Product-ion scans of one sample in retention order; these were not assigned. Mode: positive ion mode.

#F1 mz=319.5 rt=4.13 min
strong (>30%): 319.5 319.4 301.4 144.2 98.2 84.1
medium (5-30%): 319.5 302.4 301.4 287.4 269.4 255.4 241.4 195.3 176.3 116.2

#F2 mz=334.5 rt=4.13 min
strong (>30%): 334.5
medium (5-30%): 334.5 334.5 164.3
weak (<5%): 334.6 334.5 317.5 317.4 316.5 303.4 303.4 293.4 292.4 275.4 173.5 109.2

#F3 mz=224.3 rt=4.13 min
strong (>30%): 224.4 224.4 206.3 142.1 114.1 93.2
medium (5-30%): 224.3 192.3 183.3 178.3 165.2 164.3 160.1 132.1 121.2 98.1 91.1 79.1 58.1 57.0
weak (<5%): 173.5 156.1 138.1 115.1 91.0 73.0 60.1

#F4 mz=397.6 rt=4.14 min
strong (>30%): 397.6 397.6 381.5 380.5 380.5 363.5
medium (5-30%): 397.6 379.5 379.5 365.5 362.5 362.5 347.5 334.5 320.4 201.3 146.8 146.8

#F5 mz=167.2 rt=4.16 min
strong (>30%): 135.2
medium (5-30%): 167.3 167.2 167.2 149.2 139.2 121.2 117.2 108.2 108.2 107.2 107.2 93.2 85.0 80.1 79.1 57.1

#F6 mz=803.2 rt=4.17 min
strong (>30%): 803.2
medium (5-30%): 472.7 330.5 294.9 272.4 232.8 227.3 201.3 199.3 173.5 173.3 171.0 152.7 146.9 146.8 144.7 144.2 126.6 115.6 115.5 115.4 112.5 111.2 100.1

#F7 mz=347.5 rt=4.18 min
strong (>30%): 347.5 315.4
medium (5-30%): 347.6 347.5 316.5 287.4 255.4 242.3

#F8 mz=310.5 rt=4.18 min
strong (>30%): 310.5
medium (5-30%): 310.5 268.4 250.4 192.3 190.3 160.2 132.2 88.1
weak (<5%): 310.5 310.4 278.3 252.4 232.4 208.3 165.3 149.2 135.2

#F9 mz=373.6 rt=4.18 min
strong (>30%): 373.6
medium (5-30%): 358.5 314.5 271.4 227.4 129.2
weak (<5%): 373.7 373.5 356.5 339.4 315.5 272.4 186.3 173.5 129.2 86.2 84.2 81.1

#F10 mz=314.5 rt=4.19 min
strong (>30%): 314.5 297.4 133.2 103.1 89.1
medium (5-30%): 314.5 279.4 251.4 240.4 226.4 177.3 175.3 163.3 149.2 147.2 131.2 87.1

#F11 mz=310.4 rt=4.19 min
strong (>30%): 310.5
medium (5-30%): 310.5 268.4 250.4 192.3 160.2 88.1
weak (<5%): 310.5 310.4 278.3 252.4 232.4 211.3 208.3 190.3 165.3 149.2 132.2

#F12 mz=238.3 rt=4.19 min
strong (>30%): 238.4 238.4 238.3 224.3 133.2 89.1
medium (5-30%): 238.3 221.4 220.4 220.3 220.3 206.3 206.3 197.3 178.3 173.5 164.2
weak (<5%): 202.3

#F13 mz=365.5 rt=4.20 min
strong (>30%): 365.6 365.5 365.5 174.3
medium (5-30%): 365.6 365.5 348.5 347.5 347.5 333.4 325.5 305.4 274.4 190.2 176.3 120.2 98.2
weak (<5%): 316.4 146.9

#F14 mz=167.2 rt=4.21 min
strong (>30%): 135.2
medium (5-30%): 167.2 117.2 108.2 108.2 107.2 80.1

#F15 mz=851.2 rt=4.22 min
strong (>30%): 173.5
medium (5-30%): 851.2 788.2 409.0 398.4 306.2 301.4 295.4 201.0 187.3 179.9 142.2 135.7 133.8 129.4 128.1 126.2 109.0
weak (<5%): 117.4 113.4 108.0 101.6 100.1 97.7

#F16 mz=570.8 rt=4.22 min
strong (>30%): 174.3 167.2
medium (5-30%): 570.8 570.8 570.7 553.7 392.6 211.3 175.3 173.5 146.9 142.2 138.2 124.2 83.1
weak (<5%): 553.8 395.5 275.4 156.3 146.9 135.2 111.2

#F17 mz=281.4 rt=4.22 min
strong (>30%): 281.4 134.2 120.2
medium (5-30%): 281.5 281.4 264.4 263.4 249.4 221.3 204.3 144.2 116.2 74.1
weak (<5%): 250.4 232.3 56.1

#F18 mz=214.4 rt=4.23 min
strong (>30%): 214.4 69.1
medium (5-30%): 214.5 214.3 214.3 200.2 182.3 173.1 154.2 150.1 144.2 140.2 137.2 132.1 132.1 129.2 128.2 116.2 96.2 86.1 84.1
weak (<5%): 173.2 155.1 127.1 125.9 55.1

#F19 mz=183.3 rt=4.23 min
strong (>30%): 183.3 99.1
medium (5-30%): 165.3 155.3 147.2 141.2 137.2 127.2 125.2 123.2 119.2 114.1 97.2 95.2 93.2 81.2 71.1

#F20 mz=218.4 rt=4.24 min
strong (>30%): 183.3 99.1
medium (5-30%): 218.4 177.1 165.3 155.3 141.2 137.2 127.2 123.2 95.2 71.1
weak (<5%): 218.3 147.2 125.2 119.2

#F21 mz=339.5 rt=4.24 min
strong (>30%): 339.5 339.5
medium (5-30%): 339.6 339.5 322.4 321.5 307.4 294.4 293.4 290.4 289.4 262.4 261.4 235.4 234.3 190.3
weak (<5%): 115.2

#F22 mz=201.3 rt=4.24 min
strong (>30%): 183.3 165.3 123.2 99.1
medium (5-30%): 201.3 155.3 151.2 141.2 137.2 132.1 127.2 125.2 119.2 97.2 95.2 81.2 71.1
weak (<5%): 150.1

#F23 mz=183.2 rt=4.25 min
strong (>30%): 183.3 99.1
medium (5-30%): 165.3 155.3 147.2 141.2 137.2 127.2 125.2 123.2 119.2 114.1 97.2 95.2 93.2 81.2 71.1

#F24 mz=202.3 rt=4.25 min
strong (>30%): 202.3 202.3 202.3 184.3 184.3 174.3 110.2
medium (5-30%): 202.3 202.2 170.2 166.3 166.3 156.2 146.8 111.2 100.1 99.1 83.1

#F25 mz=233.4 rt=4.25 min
strong (>30%): 173.3 146.3 86.2 60.1
medium (5-30%): 233.4 233.4 233.4 233.4 233.3
weak (<5%): 201.3

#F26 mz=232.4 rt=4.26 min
strong (>30%): 232.4 232.4
medium (5-30%): 232.4 232.3 173.3 146.3 138.2 86.2 60.1
weak (<5%): 217.2 200.3 197.3 192.0 179.3 169.3 158.2 150.1 146.9 146.8 137.2 106.1 105.1 97.1 95.2

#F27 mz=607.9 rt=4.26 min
strong (>30%): 589.9 447.7 350.5 279.4 173.5
medium (5-30%): 607.8 590.9 485.1 448.7 307.4 275.4 268.4 240.4 202.3 196.3 194.3 173.5 169.3 167.2 110.6 109.5 84.1
weak (<5%): 551.4 502.5 484.6

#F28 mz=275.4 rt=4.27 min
strong (>30%): 132.2 86.2 84.1
medium (5-30%): 275.4 258.4 212.3 198.3 144.2 116.2 69.1
weak (<5%): 162.2

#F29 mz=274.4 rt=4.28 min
strong (>30%): 274.5 274.4 274.4 132.2 86.2 84.1
medium (5-30%): 274.4 258.4 239.3 212.3 198.3 146.3 144.2 143.3 111.2 69.1

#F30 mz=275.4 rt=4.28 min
strong (>30%): 132.2 86.2 84.1
medium (5-30%): 275.4 275.4 258.4 212.3 198.3 144.2 116.2 69.1

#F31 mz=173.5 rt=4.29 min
strong (>30%): 100.2
medium (5-30%): 173.5 173.3 156.3 139.2 115.2 109.2 93.2 86.2 85.1 69.1 67.1 55.1
weak (<5%): 173.3 142.2 109.2

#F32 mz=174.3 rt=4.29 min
strong (>30%): 156.3 100.2
medium (5-30%): 174.4 174.3 174.3 174.3 174.2 139.2 115.2 93.2 73.1 69.1 55.1
weak (<5%): 146.2 95.2 57.1

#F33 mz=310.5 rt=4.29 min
strong (>30%): 310.5 88.1
medium (5-30%): 310.5 252.4 250.4 208.3 192.3 191.3 165.3 149.2
weak (<5%): 268.4 232.4 190.3 160.2 132.2 80.1

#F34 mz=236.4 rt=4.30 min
strong (>30%): 236.4 236.4 236.4
medium (5-30%): 218.4 218.3 176.3 164.3 163.3
weak (<5%): 236.3 204.3 195.3 190.3 177.3 177.3 177.2 162.3 162.3

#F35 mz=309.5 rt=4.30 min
strong (>30%): 309.5 252.4 250.4 192.3 88.1
medium (5-30%): 309.5 291.4 268.4 232.4 208.3 191.3 190.3 165.3 149.2 132.2 59.1

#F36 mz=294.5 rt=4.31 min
strong (>30%): 294.5 294.5 136.2
medium (5-30%): 294.4 277.4 276.4 276.4 250.4 194.3 192.3 162.2 138.3 136.2 134.2
weak (<5%): 262.4 216.3 191.2 159.2 127.2

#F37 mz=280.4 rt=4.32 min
strong (>30%): 280.4 220.3 188.2
medium (5-30%): 280.5 248.3 206.3 160.2 136.2 113.1
weak (<5%): 280.4

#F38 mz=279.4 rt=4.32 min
strong (>30%): 220.3 188.2 147.2
medium (5-30%): 279.4 279.4 279.4 261.4 248.3 219.3 206.3 136.2 113.1
weak (<5%): 160.2 149.2

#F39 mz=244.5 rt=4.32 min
strong (>30%): 244.5 244.4 144.3
medium (5-30%): 244.4 244.4 244.4 244.3 184.3 113.2 111.2 104.2 102.2 86.2 84.2 71.1 69.1
weak (<5%): 146.9 146.8 85.1

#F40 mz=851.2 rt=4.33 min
strong (>30%): 649.0 545.8 544.8 330.5 187.3 142.2
medium (5-30%): 851.3 834.2 820.2 749.1 731.1 730.1 681.6 648.0 634.9 531.8 473.7 459.7 415.8 408.9 401.6 331.5 316.5 279.1 253.4 197.7 188.3 173.5 173.3 144.2 141.1 138.2 135.2 128.2 126.2 116.2

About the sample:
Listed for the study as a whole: Synechococcus, environmental samples
Acquired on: Orbitrap ID-X
Study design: Interlaboratory comparison of LC-MS analysis of marine dissolved organic matter and algal extracts. Samples include algal extracts (A), a mixture (M), and dilutions/mixtures thereof, with blanks and QC mixes measured in triplicate in positive mode.
Sample: extract: PPL solid-phase extraction; method: Orbitrap ID-X, positive mode, MS2
Study: DOM Interlab-LCMS 2021 - lab13
